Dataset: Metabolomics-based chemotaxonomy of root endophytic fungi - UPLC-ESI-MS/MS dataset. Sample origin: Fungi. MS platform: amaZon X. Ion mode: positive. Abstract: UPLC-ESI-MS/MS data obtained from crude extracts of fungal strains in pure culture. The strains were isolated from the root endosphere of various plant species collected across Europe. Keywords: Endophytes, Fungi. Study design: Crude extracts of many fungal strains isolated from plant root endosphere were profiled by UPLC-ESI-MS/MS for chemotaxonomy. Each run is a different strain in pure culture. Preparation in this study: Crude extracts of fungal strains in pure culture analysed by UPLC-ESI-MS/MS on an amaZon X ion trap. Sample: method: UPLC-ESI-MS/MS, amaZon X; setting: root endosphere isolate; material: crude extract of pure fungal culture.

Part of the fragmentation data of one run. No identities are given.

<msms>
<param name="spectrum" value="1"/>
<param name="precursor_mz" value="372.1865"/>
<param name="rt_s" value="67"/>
<m_z>135.1004 192.0658 195.1096 210.1420 234.1576 282.1132 336.0983 337.1344 354.1435 355.1651</m_z>
<y>16.9 10.6 28.8 55.6 32.8 43.7 73.2 18.1 100.0 27.1</y>
</msms>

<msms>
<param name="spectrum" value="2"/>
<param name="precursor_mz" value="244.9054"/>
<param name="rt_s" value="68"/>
<m_z>120.0898 135.0135 144.0679 187.2032 199.0720 199.9966 215.0827 217.0838 225.0443 227.0463</m_z>
<y>100.0 38.7 16.5 17.9 39.3 13.7 20.4 88.2 22.4 31.0</y>
</msms>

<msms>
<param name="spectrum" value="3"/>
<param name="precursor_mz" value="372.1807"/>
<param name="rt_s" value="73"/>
<m_z>123.0881 135.0625 195.0767 210.1019 234.0805 282.1113 336.1616 337.0814 354.1673 355.1279</m_z>
<y>24.0 13.6 50.2 39.4 16.2 20.6 61.4 14.1 100.0 25.5</y>
</msms>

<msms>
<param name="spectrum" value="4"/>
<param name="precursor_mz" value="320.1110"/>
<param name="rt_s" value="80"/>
<m_z>161.9875 190.0043 191.9383 272.0726 274.9707 290.0413 291.1199 296.0695 297.8002 300.9244</m_z>
<y>20.2 21.8 8.4 22.4 10.1 100.0 21.9 9.4 7.9 12.8</y>
</msms>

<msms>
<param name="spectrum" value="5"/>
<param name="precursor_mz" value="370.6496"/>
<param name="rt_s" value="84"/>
<m_z>123.0007 129.0716 135.0786 195.0773 210.0880 212.1704 259.0160 336.0813 352.1446 354.1154</m_z>
<y>30.2 31.9 54.2 90.1 29.8 28.4 42.4 57.4 48.3 100.0</y>
</msms>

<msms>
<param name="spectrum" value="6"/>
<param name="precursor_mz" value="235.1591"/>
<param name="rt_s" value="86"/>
<m_z>159.0181 175.0220 189.1345 191.0158 192.8447 207.0979 214.9648 216.9500 217.1155 218.9525</m_z>
<y>35.8 33.3 100.0 56.3 42.0 79.1 37.9 68.9 68.2 62.4</y>
</msms>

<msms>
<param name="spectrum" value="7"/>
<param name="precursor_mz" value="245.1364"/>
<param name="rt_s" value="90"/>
<m_z>120.0700 135.0849 144.0903 167.0967 173.0044 175.1599 215.0841 217.0273 225.0497 226.1323</m_z>
<y>93.1 21.5 17.1 10.3 15.0 12.6 17.8 100.0 75.7 16.5</y>
</msms>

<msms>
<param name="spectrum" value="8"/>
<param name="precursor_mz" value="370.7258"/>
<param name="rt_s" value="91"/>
<m_z>111.0643 123.0571 129.0471 147.0458 210.1239 234.1290 259.1122 336.1476 354.0942 355.0175</m_z>
<y>53.1 48.6 36.0 31.4 63.3 40.0 34.3 95.0 100.0 34.9</y>
</msms>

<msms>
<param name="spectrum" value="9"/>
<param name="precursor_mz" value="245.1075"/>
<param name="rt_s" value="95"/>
<m_z>120.1226 135.0135 159.0876 172.2077 186.2060 187.1487 199.1831 215.0002 217.0833 225.0508</m_z>
<y>100.0 9.6 11.9 9.5 43.5 10.7 14.5 9.5 78.5 30.2</y>
</msms>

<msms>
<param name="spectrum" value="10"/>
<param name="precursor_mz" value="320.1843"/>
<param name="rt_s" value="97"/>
<m_z>161.9821 190.0186 257.0449 271.0433 272.0505 289.0288 290.0737 291.1413 301.0690 302.0408</m_z>
<y>17.0 19.3 5.3 5.5 5.4 6.0 100.0 13.2 7.6 6.0</y>
</msms>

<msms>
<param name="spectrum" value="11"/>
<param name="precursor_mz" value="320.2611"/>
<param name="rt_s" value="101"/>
<m_z>161.9990 189.9034 191.0220 215.1467 265.0554 290.0838 291.0470 300.9053 301.0481 303.0729</m_z>
<y>12.4 10.0 6.3 6.7 8.7 100.0 13.3 10.7 6.8 9.0</y>
</msms>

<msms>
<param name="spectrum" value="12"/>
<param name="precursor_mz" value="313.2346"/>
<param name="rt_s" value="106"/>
<m_z>109.0638 137.0693 141.8343 177.1048 219.1827 281.9413 292.8974 293.9584 294.9236 295.2321</m_z>
<y>53.8 44.9 44.6 53.3 49.1 51.1 54.0 62.5 47.9 100.0</y>
</msms>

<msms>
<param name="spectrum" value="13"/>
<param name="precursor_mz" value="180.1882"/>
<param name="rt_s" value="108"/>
<m_z>135.0533 137.1603 148.0529 152.9906 153.1838 157.9923 158.9277 160.0005 161.9154 166.0846</m_z>
<y>36.4 81.2 26.9 46.4 46.9 42.4 19.6 91.0 100.0 35.5</y>
</msms>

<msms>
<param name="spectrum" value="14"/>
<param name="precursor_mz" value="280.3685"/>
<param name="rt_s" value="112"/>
<m_z>153.0239 157.0996 180.0278 182.0136 234.0783 245.1555 248.0830 249.0093 263.1769 264.0186</m_z>
<y>15.5 3.7 100.0 11.1 3.6 3.6 6.1 3.4 4.3 4.5</y>
</msms>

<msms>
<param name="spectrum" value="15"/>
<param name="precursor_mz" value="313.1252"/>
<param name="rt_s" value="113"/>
<m_z>135.0898 137.1790 163.0649 172.2162 219.1797 257.1267 267.0689 277.0526 293.1572 296.0873</m_z>
<y>43.4 61.4 65.1 45.4 56.5 85.5 100.0 46.1 74.4 61.6</y>
</msms>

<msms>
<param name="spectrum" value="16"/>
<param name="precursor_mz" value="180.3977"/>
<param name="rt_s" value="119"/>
<m_z>109.1464 120.0533 135.0219 148.0219 148.9282 152.9631 153.1204 158.9592 160.0533 160.9297</m_z>
<y>46.0 18.1 72.5 100.0 85.8 45.1 13.5 35.8 45.1 65.2</y>
</msms>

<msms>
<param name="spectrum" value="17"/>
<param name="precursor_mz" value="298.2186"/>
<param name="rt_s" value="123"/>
<m_z>180.0560 181.1080 182.0825 279.3325 280.0482 281.0501</m_z>
<y>55.8 3.2 4.3 11.5 100.0 6.5</y>
</msms>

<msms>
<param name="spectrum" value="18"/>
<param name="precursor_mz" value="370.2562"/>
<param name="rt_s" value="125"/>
<m_z>123.1187 129.0270 135.1121 176.1206 195.1133 324.1452 351.0480 352.1151 353.0248 354.9785</m_z>
<y>100.0 19.0 44.4 20.6 80.2 18.6 37.6 45.4 23.8 26.3</y>
</msms>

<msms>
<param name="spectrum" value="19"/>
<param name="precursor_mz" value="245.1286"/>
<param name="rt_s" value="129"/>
<m_z>120.0532 122.9724 179.0242 183.0842 187.1838 207.0784 209.1242 215.0254 217.1156 227.1638</m_z>
<y>83.1 19.0 21.4 18.3 34.5 23.9 23.9 20.4 100.0 22.0</y>
</msms>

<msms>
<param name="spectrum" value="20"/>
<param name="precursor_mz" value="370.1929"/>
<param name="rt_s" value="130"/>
<m_z>123.0780 129.0604 135.0863 177.1425 195.0462 212.1245 334.2551 350.0794 352.1706 354.9658</m_z>
<y>100.0 33.2 57.6 30.2 74.8 30.9 21.4 22.3 64.6 29.5</y>
</msms>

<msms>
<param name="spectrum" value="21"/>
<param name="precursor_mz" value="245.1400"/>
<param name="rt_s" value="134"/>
<m_z>120.0836 135.0406 144.0698 161.0623 186.1979 187.0900 200.9841 217.0842 226.1875 227.0095</m_z>
<y>100.0 11.8 11.2 26.3 73.8 18.3 10.7 80.8 11.6 16.1</y>
</msms>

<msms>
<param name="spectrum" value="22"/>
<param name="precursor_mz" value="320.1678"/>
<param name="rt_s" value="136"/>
<m_z>161.9584 189.9315 235.0153 286.9439 290.1064 291.0560 297.8068 300.1265 301.0809 302.0925</m_z>
<y>10.9 20.1 13.7 8.1 100.0 17.1 9.3 9.7 16.7 8.1</y>
</msms>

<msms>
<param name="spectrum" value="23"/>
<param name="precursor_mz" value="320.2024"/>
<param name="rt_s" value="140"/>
<m_z>161.9755 190.0087 190.9954 250.2586 257.8664 290.0405 291.1083 297.0925 301.1092 301.9645</m_z>
<y>16.5 6.6 7.4 8.1 8.5 100.0 9.8 5.8 16.5 9.0</y>
</msms>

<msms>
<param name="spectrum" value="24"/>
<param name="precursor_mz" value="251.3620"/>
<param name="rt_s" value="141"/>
<m_z>148.9755 149.9320 167.0522 188.9073 207.0883 215.0687 221.0186 232.0560 233.0570 236.0200</m_z>
<y>20.8 24.8 19.0 17.8 53.0 41.4 24.7 77.4 100.0 40.6</y>
</msms>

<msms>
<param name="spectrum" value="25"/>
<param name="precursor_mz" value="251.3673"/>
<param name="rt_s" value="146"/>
<m_z>205.0412 215.0709 221.0304 225.8507 226.7855 227.8097 231.0810 232.0734 233.0444 235.9233</m_z>
<y>33.3 43.9 36.3 30.1 26.2 27.7 24.2 100.0 81.3 34.8</y>
</msms>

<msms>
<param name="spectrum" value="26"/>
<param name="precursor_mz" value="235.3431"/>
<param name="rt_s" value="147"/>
<m_z>158.9888 162.0220 177.0681 179.0184 188.8655 190.1202 190.9554 193.0766 216.1574 217.1536</m_z>
<y>38.1 23.8 24.7 36.1 31.6 23.8 24.0 26.9 39.0 100.0</y>
</msms>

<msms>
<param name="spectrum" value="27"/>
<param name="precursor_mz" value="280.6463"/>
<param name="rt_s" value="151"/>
<m_z>153.0558 153.9790 157.1088 180.0428 181.0534 182.0175 249.0544 262.1169 263.1815 264.0475</m_z>
<y>11.4 3.9 4.3 100.0 6.8 16.3 3.8 5.4 4.3 11.0</y>
</msms>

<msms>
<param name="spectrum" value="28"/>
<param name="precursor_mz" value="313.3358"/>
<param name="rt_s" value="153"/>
<m_z>123.1625 144.9485 257.1669 270.1615 277.0944 293.0426 294.0412 295.0852 296.0978 311.3729</m_z>
<y>50.9 41.0 44.0 45.8 53.3 40.1 90.0 100.0 51.4 47.7</y>
</msms>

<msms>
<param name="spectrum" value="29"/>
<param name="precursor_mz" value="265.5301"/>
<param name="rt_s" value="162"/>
<m_z>149.1075 160.8340 191.1043 233.1470 237.9289 242.9594 246.0322 246.2789 247.0789 247.2309</m_z>
<y>13.2 15.0 24.3 13.5 16.2 24.3 37.3 14.1 100.0 15.9</y>
</msms>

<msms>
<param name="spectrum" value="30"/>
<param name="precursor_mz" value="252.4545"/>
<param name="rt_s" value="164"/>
<m_z>179.9370 192.1036 205.0688 206.9950 209.0480 215.1315 216.0909 222.0616 233.0673 234.0473</m_z>
<y>14.2 34.7 12.3 28.3 30.0 62.5 24.0 14.0 100.0 15.8</y>
</msms>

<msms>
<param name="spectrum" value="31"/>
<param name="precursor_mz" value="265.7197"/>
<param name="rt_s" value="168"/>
<m_z>163.0154 176.0843 219.9591 229.1365 237.9906 246.0534 246.2564 247.0544 248.0459 253.2908</m_z>
<y>44.8 23.2 21.9 33.9 30.6 44.6 42.7 100.0 25.4 24.5</y>
</msms>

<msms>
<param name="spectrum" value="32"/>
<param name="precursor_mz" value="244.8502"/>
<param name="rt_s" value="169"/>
<m_z>120.0950 134.9771 151.0349 186.1610 200.0969 214.9261 217.0281 225.1213 226.1132 228.1003</m_z>
<y>75.2 37.3 8.7 100.0 9.2 17.8 40.7 18.8 13.2 17.6</y>
</msms>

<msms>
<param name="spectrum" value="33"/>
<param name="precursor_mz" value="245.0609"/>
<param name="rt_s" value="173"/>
<m_z>120.0964 135.1073 154.1058 157.0697 161.0481 186.2239 215.0920 217.0795 225.0742 227.1333</m_z>
<y>72.9 11.9 11.7 13.9 13.1 100.0 19.0 47.1 16.3 16.3</y>
</msms>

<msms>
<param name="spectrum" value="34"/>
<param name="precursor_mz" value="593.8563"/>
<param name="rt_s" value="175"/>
<m_z>451.1521 453.1111 481.0798 483.1775 499.0950 500.1783 501.0808 511.0355 529.0814 530.1298</m_z>
<y>25.0 22.8 48.7 33.8 100.0 23.5 32.7 27.9 34.3 25.1</y>
</msms>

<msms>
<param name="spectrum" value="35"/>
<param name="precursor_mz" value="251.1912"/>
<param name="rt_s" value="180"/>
<m_z>165.0532 176.0478 198.1470 205.0829 219.8976 221.0669 225.9608 232.0964 233.1046 240.0675</m_z>
<y>44.0 56.0 33.3 100.0 57.6 71.3 32.7 68.6 48.9 63.4</y>
</msms>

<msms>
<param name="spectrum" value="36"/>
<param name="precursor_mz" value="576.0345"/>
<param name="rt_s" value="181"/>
<m_z>348.0026 435.0672 447.1093 463.0800 464.0853 465.0933 466.1409 495.0908 511.0534 513.0614</m_z>
<y>29.0 21.6 16.9 41.0 15.7 100.0 25.1 19.3 17.3 23.4</y>
</msms>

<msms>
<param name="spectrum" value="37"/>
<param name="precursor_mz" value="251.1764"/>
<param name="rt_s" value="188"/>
<m_z>166.9283 179.0218 189.0842 215.1539 221.0404 229.9450 232.1028 232.2010 233.0222 240.0867</m_z>
<y>11.6 7.3 6.7 21.1 30.3 8.9 35.0 6.5 100.0 18.4</y>
</msms>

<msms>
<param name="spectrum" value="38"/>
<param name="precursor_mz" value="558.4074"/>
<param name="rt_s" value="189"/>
<m_z>330.0721 331.0105 349.9225 350.2517 351.6672 380.8365 381.1271 429.2593 459.0962 477.1289</m_z>
<y>100.0 12.7 19.8 13.1 12.6 55.1 16.2 12.3 12.4 19.4</y>
</msms>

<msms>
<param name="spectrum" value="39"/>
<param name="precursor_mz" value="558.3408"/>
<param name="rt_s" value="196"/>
<m_z>330.0575 331.0870 349.2003 350.0787 351.3117 380.0554 380.8411 381.1589 449.0787 495.0716</m_z>
<y>100.0 24.4 24.9 21.1 23.3 21.4 51.6 31.0 19.7 29.7</y>
</msms>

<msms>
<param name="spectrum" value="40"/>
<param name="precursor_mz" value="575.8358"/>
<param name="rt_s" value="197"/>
<m_z>348.0246 465.0652 483.0707 494.7300 495.0863 496.1844 511.1552 512.0558 512.8225 513.1118</m_z>
<y>67.2 100.0 27.0 29.3 93.5 28.8 74.9 26.6 35.8 54.0</y>
</msms>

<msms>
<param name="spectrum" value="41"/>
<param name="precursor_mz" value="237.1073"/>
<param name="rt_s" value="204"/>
<m_z>131.0220 160.9280 162.1157 179.1466 191.1000 202.0834 206.9350 218.8829 219.1099 224.9976</m_z>
<y>53.0 46.6 47.9 72.1 54.4 97.6 44.2 82.8 100.0 44.3</y>
</msms>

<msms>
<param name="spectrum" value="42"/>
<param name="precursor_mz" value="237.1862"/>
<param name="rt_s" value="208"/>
<m_z>109.0583 145.1794 158.8043 191.0013 191.1825 200.1156 206.9552 217.0172 219.0491 219.2404</m_z>
<y>44.3 31.4 39.1 29.1 40.4 17.2 22.7 100.0 55.0 22.8</y>
</msms>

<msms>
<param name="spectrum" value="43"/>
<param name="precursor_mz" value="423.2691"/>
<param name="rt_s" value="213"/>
<m_z>237.0352 362.0146 375.1618 377.9360 379.1181 381.2084 382.0702 404.1208 405.0843 407.2573</m_z>
<y>21.8 33.2 29.4 22.8 100.0 31.2 25.1 39.0 45.8 27.9</y>
</msms>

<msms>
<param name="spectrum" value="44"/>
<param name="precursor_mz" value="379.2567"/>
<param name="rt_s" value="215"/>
<m_z>177.0598 195.0874 197.1280 235.0031 252.2166 335.0483 359.1373 360.0734 361.1344 362.0541</m_z>
<y>34.7 28.6 22.5 24.4 47.6 26.6 42.7 33.0 100.0 35.2</y>
</msms>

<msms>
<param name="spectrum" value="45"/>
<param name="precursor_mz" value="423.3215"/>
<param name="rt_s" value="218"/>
<m_z>219.0531 237.0844 238.0989 292.9597 335.1175 369.1353 379.2003 404.1135 404.2845 407.2385</m_z>
<y>26.1 100.0 27.0 26.5 32.5 25.2 62.4 34.3 22.3 23.2</y>
</msms>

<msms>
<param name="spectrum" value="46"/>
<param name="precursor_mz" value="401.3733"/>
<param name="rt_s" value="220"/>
<m_z>133.0482 145.0859 177.0423 189.0398 207.0724 251.1110 295.0972 313.1561 357.1169 384.0357</m_z>
<y>100.0 55.9 40.9 32.6 38.0 55.4 41.1 49.6 49.3 28.6</y>
</msms>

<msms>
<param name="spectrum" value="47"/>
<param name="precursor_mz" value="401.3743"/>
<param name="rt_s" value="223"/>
<m_z>133.0732 145.0742 177.0817 189.0432 195.0626 207.0846 251.1129 295.1162 313.1290 357.1633</m_z>
<y>100.0 57.9 35.0 33.1 39.8 33.3 29.2 39.9 43.3 33.1</y>
</msms>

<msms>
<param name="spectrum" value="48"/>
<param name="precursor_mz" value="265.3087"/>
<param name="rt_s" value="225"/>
<m_z>163.0226 174.9904 220.9661 223.0600 229.2039 238.1241 245.2116 246.0753 247.0461 256.0842</m_z>
<y>23.9 28.6 51.7 23.5 33.5 49.6 66.7 31.3 100.0 24.7</y>
</msms>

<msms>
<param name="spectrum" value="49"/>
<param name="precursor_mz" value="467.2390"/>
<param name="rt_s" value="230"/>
<m_z>237.0475 251.1862 252.0005 253.1061 286.9946 324.1000 404.0822 423.2100 447.1626 448.1817</m_z>
<y>41.9 59.1 72.8 81.2 41.3 41.2 47.3 51.6 51.4 100.0</y>
</msms>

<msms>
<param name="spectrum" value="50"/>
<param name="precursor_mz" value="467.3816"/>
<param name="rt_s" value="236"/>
<m_z>237.1443 251.0694 332.0362 359.2230 394.0605 422.1226 423.1984 436.0851 448.1353 449.1568</m_z>
<y>22.9 20.3 23.6 18.8 18.5 24.9 100.0 18.1 37.5 17.7</y>
</msms>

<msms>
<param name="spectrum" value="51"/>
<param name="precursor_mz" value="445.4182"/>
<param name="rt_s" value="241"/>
<m_z>133.0872 145.0823 177.0688 189.0247 215.0971 239.1158 251.0915 295.1401 357.2310 401.1511</m_z>
<y>100.0 66.0 87.9 47.5 66.0 38.3 79.4 47.0 60.0 91.0</y>
</msms>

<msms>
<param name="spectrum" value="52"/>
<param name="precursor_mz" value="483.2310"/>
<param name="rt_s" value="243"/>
<m_z>251.9567 253.0623 423.1366 424.2294 438.0205 439.1380 463.1674 463.9911 465.1354 466.1425</m_z>
<y>23.7 100.0 21.8 11.0 11.1 12.0 14.1 13.1 19.4 23.8</y>
</msms>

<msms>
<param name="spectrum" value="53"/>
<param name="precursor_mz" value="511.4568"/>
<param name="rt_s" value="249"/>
<m_z>269.8656 302.1493 324.1086 352.3032 361.2227 379.0218 405.0843 466.1240 467.1812 509.2097</m_z>
<y>30.7 14.7 38.4 31.1 28.1 19.5 29.3 13.4 100.0 16.8</y>
</msms>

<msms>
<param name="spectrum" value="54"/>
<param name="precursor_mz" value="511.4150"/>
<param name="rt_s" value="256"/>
<m_z>267.1171 268.0851 450.0820 463.1192 467.2354 479.9538 481.1725 492.0405 493.1960 495.1111</m_z>
<y>100.0 31.3 24.0 32.4 51.5 28.5 28.5 60.8 25.4 23.0</y>
</msms>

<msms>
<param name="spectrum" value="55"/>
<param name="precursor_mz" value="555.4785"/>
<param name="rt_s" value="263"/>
<m_z>286.8033 332.0795 342.9876 376.9905 405.0814 449.2044 466.9837 511.2317 512.2107 539.0219</m_z>
<y>25.7 20.3 21.7 21.1 29.4 23.2 27.5 100.0 24.7 20.6</y>
</msms>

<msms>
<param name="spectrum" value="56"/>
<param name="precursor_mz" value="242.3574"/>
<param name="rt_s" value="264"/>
<m_z>107.0162 121.0266 151.0475 154.0768 163.0691 170.0238 181.0898 223.0661 224.1817 232.9593</m_z>
<y>29.9 17.7 16.3 59.9 66.4 45.6 16.0 90.7 100.0 16.7</y>
</msms>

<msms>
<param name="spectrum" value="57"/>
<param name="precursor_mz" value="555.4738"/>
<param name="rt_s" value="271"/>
<m_z>334.6750 491.0330 492.1744 510.0161 511.1736 519.0614 525.1692 536.1324 537.0571 538.0714</m_z>
<y>28.5 45.2 35.0 39.9 100.0 30.8 35.3 41.1 56.0 77.5</y>
</msms>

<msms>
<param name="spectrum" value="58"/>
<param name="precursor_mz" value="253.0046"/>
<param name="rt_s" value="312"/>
<m_z>137.0610 150.0688 165.1109 168.0951 180.1049 181.1145 193.0809 221.0492 223.0917 233.0602</m_z>
<y>99.6 50.7 8.4 48.5 19.3 40.7 15.1 19.8 100.0 11.8</y>
</msms>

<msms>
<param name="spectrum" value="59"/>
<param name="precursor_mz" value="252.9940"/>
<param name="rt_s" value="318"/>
<m_z>137.0526 150.0634 168.0423 180.0949 181.0979 193.0592 223.1073 233.0594 235.0779 251.1169</m_z>
<y>66.5 19.0 17.3 20.2 41.9 18.5 83.0 100.0 89.5 31.6</y>
</msms>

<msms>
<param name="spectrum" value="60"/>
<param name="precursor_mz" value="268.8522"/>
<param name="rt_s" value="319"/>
<m_z>141.0748 165.0405 181.0673 207.0324 209.0933 218.9966 225.0731 233.0398 237.0189 251.0926</m_z>
<y>25.0 13.6 20.8 29.4 61.1 21.3 30.4 38.7 15.4 100.0</y>
</msms>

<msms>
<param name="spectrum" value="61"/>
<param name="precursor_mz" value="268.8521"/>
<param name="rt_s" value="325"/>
<m_z>139.0209 183.0710 185.0508 207.0882 209.0818 223.0769 225.0880 233.0284 237.1175 251.0614</m_z>
<y>19.8 26.8 91.5 33.1 62.5 46.9 23.0 20.9 19.3 100.0</y>
</msms>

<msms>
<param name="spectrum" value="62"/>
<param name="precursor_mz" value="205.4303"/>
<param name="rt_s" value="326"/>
<m_z>121.0607 135.0735 137.1155 149.0745 151.1182 159.1696 161.1115 163.0796 177.1280 187.0378</m_z>
<y>41.8 9.2 6.0 100.0 62.0 33.9 13.7 25.9 59.3 31.4</y>
</msms>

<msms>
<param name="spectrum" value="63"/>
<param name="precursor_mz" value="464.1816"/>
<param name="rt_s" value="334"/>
<m_z>302.0796 344.1078 374.1314 375.1115 404.1151 445.2812 446.1234 447.1193 448.1858</m_z>
<y>8.8 4.6 100.0 19.6 5.8 7.0 51.4 12.0 3.3</y>
</msms>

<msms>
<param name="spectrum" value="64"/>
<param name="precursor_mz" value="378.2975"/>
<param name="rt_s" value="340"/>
<m_z>123.0223 192.0836 220.0587 221.0494 342.0620 343.1028 360.0646 361.0735</m_z>
<y>9.5 3.1 100.0 14.5 18.7 3.5 8.3 4.0</y>
</msms>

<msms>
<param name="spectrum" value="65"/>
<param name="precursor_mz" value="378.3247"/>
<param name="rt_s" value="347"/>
<m_z>123.0677 192.0809 220.0522 221.0986 262.2405 342.0487 343.0664 359.1152 360.1216 361.1606</m_z>
<y>8.1 3.1 100.0 16.9 3.5 14.5 3.5 5.0 33.4 7.8</y>
</msms>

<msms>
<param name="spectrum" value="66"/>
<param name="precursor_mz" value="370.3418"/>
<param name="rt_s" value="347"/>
<m_z>222.0902 223.1035 240.0305 316.1251 324.1239 325.2044 334.1140 342.1601 352.1658 353.1806</m_z>
<y>49.1 10.9 15.5 25.0 35.8 10.4 20.3 54.5 100.0 14.7</y>
</msms>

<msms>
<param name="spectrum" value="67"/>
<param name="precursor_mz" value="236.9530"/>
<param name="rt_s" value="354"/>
<m_z>154.0823 177.0640 189.1310 190.0489 191.1420 195.0494 205.0616 208.0883 217.0746 218.0489</m_z>
<y>10.1 12.6 72.4 27.8 39.9 20.3 12.1 20.8 100.0 11.8</y>
</msms>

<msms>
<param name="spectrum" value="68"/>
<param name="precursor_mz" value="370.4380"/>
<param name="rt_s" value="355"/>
<m_z>222.0641 248.0800 255.0508 262.0655 263.1140 264.1054 311.0309 324.1105 342.1949 352.1459</m_z>
<y>29.7 84.1 31.9 64.5 40.3 56.0 21.4 57.3 48.8 100.0</y>
</msms>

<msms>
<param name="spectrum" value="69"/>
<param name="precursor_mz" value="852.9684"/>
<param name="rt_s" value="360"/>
<m_z>380.3538 398.3311 399.3614 706.4489 707.3903 708.3555</m_z>
<y>3.5 29.3 7.8 100.0 53.1 9.6</y>
</msms>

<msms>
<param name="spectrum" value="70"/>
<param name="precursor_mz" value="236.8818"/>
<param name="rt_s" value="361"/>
<m_z>174.0862 175.0999 176.0701 189.0661 191.1229 193.1122 207.0791 208.0795 217.0726 218.0628</m_z>
<y>3.2 38.7 5.0 4.4 8.9 5.2 5.3 14.6 100.0 6.2</y>
</msms>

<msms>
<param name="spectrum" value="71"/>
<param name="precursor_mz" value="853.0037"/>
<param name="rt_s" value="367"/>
<m_z>398.3147 399.3324 615.1212 616.1710 617.0589 656.0021 706.4028 707.4079 708.4156 791.2307</m_z>
<y>29.4 8.5 23.8 15.4 43.6 6.6 100.0 64.9 11.8 6.2</y>
</msms>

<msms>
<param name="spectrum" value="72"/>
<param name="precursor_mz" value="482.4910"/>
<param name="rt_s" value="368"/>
<m_z>286.0608 287.0209 310.0526 434.1413 435.1244 446.2107 447.1549 463.2444 464.1209 465.1247</m_z>
<y>58.8 6.1 5.7 36.7 15.8 17.8 10.2 9.8 100.0 65.8</y>
</msms>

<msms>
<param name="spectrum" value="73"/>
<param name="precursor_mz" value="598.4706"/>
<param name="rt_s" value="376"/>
<m_z>296.0541 327.0720 424.1175 442.0508 465.0956 466.1132 483.0584 483.9888 580.0613 581.0187</m_z>
<y>15.2 22.8 23.8 34.9 100.0 27.0 90.5 13.9 28.7 14.9</y>
</msms>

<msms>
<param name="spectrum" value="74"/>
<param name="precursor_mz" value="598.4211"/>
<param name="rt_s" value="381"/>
<m_z>327.0724 328.0636 424.1265 442.0667 465.0985 466.0953 483.0519 484.0176 580.0898 581.0387</m_z>
<y>20.1 20.4 30.1 37.9 100.0 27.6 78.7 16.7 27.4 15.8</y>
</msms>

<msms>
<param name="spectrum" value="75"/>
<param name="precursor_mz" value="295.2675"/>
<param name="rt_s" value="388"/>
<m_z>179.0263 181.0794 239.9814 261.0755 268.1038 275.0690 276.0732 276.7154 277.1002 278.1249</m_z>
<y>18.8 14.1 3.6 3.6 4.1 20.6 3.4 4.0 100.0 4.6</y>
</msms>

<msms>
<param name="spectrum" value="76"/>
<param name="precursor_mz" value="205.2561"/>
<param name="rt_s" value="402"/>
<m_z>119.1330 121.1176 131.0797 148.1155 151.0532 159.2088 169.0843 181.0486 184.9799</m_z>
<y>25.4 100.0 16.8 20.6 26.2 19.6 13.4 41.6 58.0</y>
</msms>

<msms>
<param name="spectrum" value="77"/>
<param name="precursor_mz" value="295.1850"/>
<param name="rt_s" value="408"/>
<m_z>179.0293 181.0673 205.0331 247.1661 251.0895 263.1706 275.1110 276.1642 277.0897 278.1307</m_z>
<y>19.2 23.9 4.8 3.5 38.0 7.1 29.6 5.7 100.0 5.1</y>
</msms>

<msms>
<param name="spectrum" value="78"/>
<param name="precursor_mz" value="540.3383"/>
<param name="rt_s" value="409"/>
<m_z>381.1280 384.0077 425.0905 462.1993 492.1839 496.1301 497.1047 521.0186 522.1356 523.1055</m_z>
<y>24.6 10.1 14.8 9.7 8.1 100.0 25.9 7.6 33.4 15.3</y>
</msms>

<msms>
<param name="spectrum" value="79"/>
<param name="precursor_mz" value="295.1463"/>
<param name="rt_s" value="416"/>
<m_z>179.0520 181.0380 223.0374 233.0820 251.0750 252.0971 275.0873 276.1508 277.0799 277.9904</m_z>
<y>19.5 8.4 5.8 3.5 39.2 3.5 7.6 4.8 100.0 3.5</y>
</msms>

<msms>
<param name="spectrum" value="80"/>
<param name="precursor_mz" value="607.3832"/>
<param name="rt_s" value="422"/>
<m_z>233.0997 315.0751 475.2068 476.1267 501.1459 502.1300 541.1249 542.1755 547.1746 571.2159</m_z>
<y>30.6 39.5 68.4 20.3 100.0 44.8 20.7 14.5 13.4 17.3</y>
</msms>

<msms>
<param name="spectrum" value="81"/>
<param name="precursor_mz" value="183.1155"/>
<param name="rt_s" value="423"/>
<m_z>109.1233 123.0879 125.0682</m_z>
<y>4.1 100.0 3.2</y>
</msms>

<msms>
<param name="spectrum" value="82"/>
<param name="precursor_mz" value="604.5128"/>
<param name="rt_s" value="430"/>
<m_z>372.1243 499.1872 517.2211 527.1858 544.1700 558.1838 568.1514 574.1676 586.1553 587.1415</m_z>
<y>35.7 94.2 25.8 36.3 56.4 31.3 35.1 28.3 100.0 29.0</y>
</msms>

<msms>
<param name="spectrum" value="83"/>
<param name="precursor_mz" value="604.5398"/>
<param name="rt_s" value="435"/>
<m_z>372.1016 499.1868 500.1739 517.1653 527.1595 544.1562 558.1898 574.1777 586.1383 587.1342</m_z>
<y>68.3 90.3 48.0 41.5 45.5 59.9 43.3 43.6 100.0 45.9</y>
</msms>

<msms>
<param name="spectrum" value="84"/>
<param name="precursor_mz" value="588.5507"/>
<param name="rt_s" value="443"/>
<m_z>326.1885 338.0768 356.1216 530.1694 542.1928 543.2032 552.1928 558.1709 570.1754 571.1179</m_z>
<y>12.8 19.7 27.1 18.6 46.2 22.5 11.9 22.6 100.0 29.8</y>
</msms>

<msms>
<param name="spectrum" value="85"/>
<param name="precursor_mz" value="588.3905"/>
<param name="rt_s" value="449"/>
<m_z>205.0280 233.0976 355.0302 501.1298 502.1502 542.1530 559.1205 569.1375 570.1624 571.1334</m_z>
<y>17.9 38.3 17.1 100.0 25.8 24.8 17.3 52.8 49.0 21.0</y>
</msms>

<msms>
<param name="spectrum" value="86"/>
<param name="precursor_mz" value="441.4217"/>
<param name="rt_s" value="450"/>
<m_z>171.0759 229.1520 265.1440 267.1408 283.1587 405.2349 406.2598 422.1469 423.2557 424.2581</m_z>
<y>15.6 39.3 10.0 15.7 18.8 28.7 10.5 8.9 100.0 23.8</y>
</msms>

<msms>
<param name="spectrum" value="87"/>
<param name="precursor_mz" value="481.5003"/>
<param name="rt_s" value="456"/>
<m_z>175.0434 204.0464 205.0497 206.0667 221.0288 222.0690 233.0709 249.0493 453.1147 465.1676</m_z>
<y>7.5 4.7 100.0 12.9 49.5 7.4 22.0 22.8 11.9 7.0</y>
</msms>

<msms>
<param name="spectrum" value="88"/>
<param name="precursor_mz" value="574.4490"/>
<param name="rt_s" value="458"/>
<m_z>347.1446 499.1850 513.1757 517.1853 529.2079 543.1400 555.0802 556.2347 557.1850 558.1277</m_z>
<y>20.4 19.7 17.9 41.6 23.9 17.4 34.0 59.5 100.0 34.5</y>
</msms>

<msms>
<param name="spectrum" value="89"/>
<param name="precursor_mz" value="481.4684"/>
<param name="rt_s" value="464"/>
<m_z>205.0531 206.0525 221.0544 233.1161 249.0584 453.1414 462.1982 463.1912 464.1720 465.2136</m_z>
<y>100.0 16.1 50.3 26.8 25.7 30.2 21.9 36.1 29.6 27.9</y>
</msms>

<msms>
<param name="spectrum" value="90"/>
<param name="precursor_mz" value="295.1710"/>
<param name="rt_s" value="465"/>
<m_z>179.0570 181.0625 190.0250 191.0662 247.1529 275.1482 276.1508 277.0843</m_z>
<y>17.4 7.3 3.6 4.6 9.8 100.0 13.9 45.1</y>
</msms>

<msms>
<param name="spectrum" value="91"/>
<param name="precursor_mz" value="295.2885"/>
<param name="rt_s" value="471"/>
<m_z>143.0369 161.0531 179.0783 181.0282 233.2102 251.1473 275.1856 276.1159 277.0767 278.1312</m_z>
<y>3.6 3.5 32.3 15.9 5.7 3.6 31.8 5.4 100.0 8.8</y>
</msms>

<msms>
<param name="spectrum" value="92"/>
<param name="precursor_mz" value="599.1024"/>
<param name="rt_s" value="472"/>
<m_z>441.9049 464.8899 465.1386 483.0695 484.0380 513.1636 555.1898 580.1445 581.1147 582.1503</m_z>
<y>24.9 27.9 20.2 100.0 26.1 36.1 23.9 55.2 19.9 31.0</y>
</msms>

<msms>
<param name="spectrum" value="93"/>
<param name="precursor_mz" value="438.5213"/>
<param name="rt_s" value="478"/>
<m_z>197.1326 242.1792 243.1405</m_z>
<y>16.4 100.0 15.1</y>
</msms>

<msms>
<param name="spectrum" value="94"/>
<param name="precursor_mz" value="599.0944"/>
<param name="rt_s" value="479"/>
<m_z>424.1285 442.1213 465.1046 466.1038 483.0714 513.1215 579.2054 580.1918 581.0760 582.1362</m_z>
<y>19.6 18.1 55.1 18.2 100.0 16.2 30.9 61.0 20.9 33.5</y>
</msms>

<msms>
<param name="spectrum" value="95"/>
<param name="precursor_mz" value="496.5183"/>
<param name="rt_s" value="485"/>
<m_z>183.0883 242.1541 243.1434 255.1087 256.1185 300.1768</m_z>
<y>4.1 100.0 13.2 19.4 3.0 5.8</y>
</msms>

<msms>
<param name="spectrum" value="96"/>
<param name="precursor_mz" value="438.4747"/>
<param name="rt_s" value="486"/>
<m_z>197.1428 242.1604 243.1584</m_z>
<y>19.4 100.0 14.3</y>
</msms>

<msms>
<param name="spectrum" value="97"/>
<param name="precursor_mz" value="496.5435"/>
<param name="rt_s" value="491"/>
<m_z>197.1063 242.2184 300.1882 301.1918</m_z>
<y>8.6 10.5 100.0 15.5</y>
</msms>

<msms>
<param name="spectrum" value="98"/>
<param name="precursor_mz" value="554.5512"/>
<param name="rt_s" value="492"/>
<m_z>255.0611 298.1335 299.1149 300.1772 301.1558</m_z>
<y>6.2 11.9 3.9 100.0 17.1</y>
</msms>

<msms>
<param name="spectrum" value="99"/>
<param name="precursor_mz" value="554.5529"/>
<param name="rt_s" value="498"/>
<m_z>255.0887 297.1124 298.1638 300.1793 301.1885 320.0608 446.1923 535.1132 536.1952 538.2179</m_z>
<y>9.1 3.6 25.1 100.0 13.4 3.5 3.1 3.8 6.2 4.7</y>
</msms>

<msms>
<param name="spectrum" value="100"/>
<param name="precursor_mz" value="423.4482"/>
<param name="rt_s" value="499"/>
<m_z>223.0780 295.1479 345.0843 351.0296 353.1878 365.2237 369.1414 387.4137 405.1937 407.2127</m_z>
<y>49.7 97.9 44.3 40.7 63.0 67.7 100.0 36.7 81.3 43.8</y>
</msms>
